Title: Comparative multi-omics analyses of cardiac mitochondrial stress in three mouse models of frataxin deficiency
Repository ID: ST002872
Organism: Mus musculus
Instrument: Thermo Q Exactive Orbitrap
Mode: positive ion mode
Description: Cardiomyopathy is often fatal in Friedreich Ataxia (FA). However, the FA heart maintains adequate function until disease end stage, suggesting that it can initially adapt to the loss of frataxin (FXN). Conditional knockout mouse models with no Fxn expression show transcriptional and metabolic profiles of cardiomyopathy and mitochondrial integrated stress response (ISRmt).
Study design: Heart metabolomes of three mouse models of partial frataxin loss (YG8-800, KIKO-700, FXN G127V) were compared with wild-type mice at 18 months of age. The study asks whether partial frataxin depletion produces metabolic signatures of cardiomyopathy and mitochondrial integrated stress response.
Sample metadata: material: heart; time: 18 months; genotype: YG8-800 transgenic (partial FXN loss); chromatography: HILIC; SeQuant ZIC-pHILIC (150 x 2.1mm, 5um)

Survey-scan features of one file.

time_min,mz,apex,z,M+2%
14.68,466.013,1.5e5,-,-
14.68,606.083,1.1e5,1,-
14.68,355.056,3.7e4,-,-
14.68,145.108,3.2e4,-,-
14.70,360.012,1.0e5,-,-
14.70,487.996,3.7e4,-,-
14.73,390.079,8.2e4,-,-
14.73,160.108,3.1e4,-,-
14.77,240.925,4.1e4,-,-
14.79,246.168,7.4e4,-,-
14.79,164.930,7.2e4,-,-
14.79,457.268,3.3e4,-,-
14.79,246.164,3.2e4,-,-
14.81,142.948,2.1e5,-,-
14.81,247.178,1.0e5,-,-
14.81,268.163,8.1e4,-,-
14.81,262.906,6.2e4,-,-
14.81,128.953,5.1e4,-,-
14.88,123.594,1.2e5,-,-
14.90,327.085,3.7e4,-,-
14.92,258.979,3.0e4,-,-
14.95,350.030,3.8e4,-,-
14.97,113.046,3.7e4,-,-
14.99,105.074,6.2e4,-,-
14.99,318.039,4.6e4,-,-
14.99,204.134,4.0e4,-,-
14.99,398.955,3.4e4,-,-
15.01,316.051,1.7e5,1,12
15.01,341.003,1.3e5,-,-
15.01,362.984,1.1e5,-,-
15.01,409.018,9.6e4,-,-
15.01,230.990,7.6e4,-,-
15.01,297.056,7.4e4,-,-
15.01,384.966,7.4e4,-,-
15.01,252.971,5.6e4,-,-
15.01,275.024,5.3e4,-,-
15.01,407.030,5.3e4,-,-
15.01,256.042,5.1e4,-,-
15.01,277.013,4.9e4,-,-
15.01,354.006,4.1e4,-,-
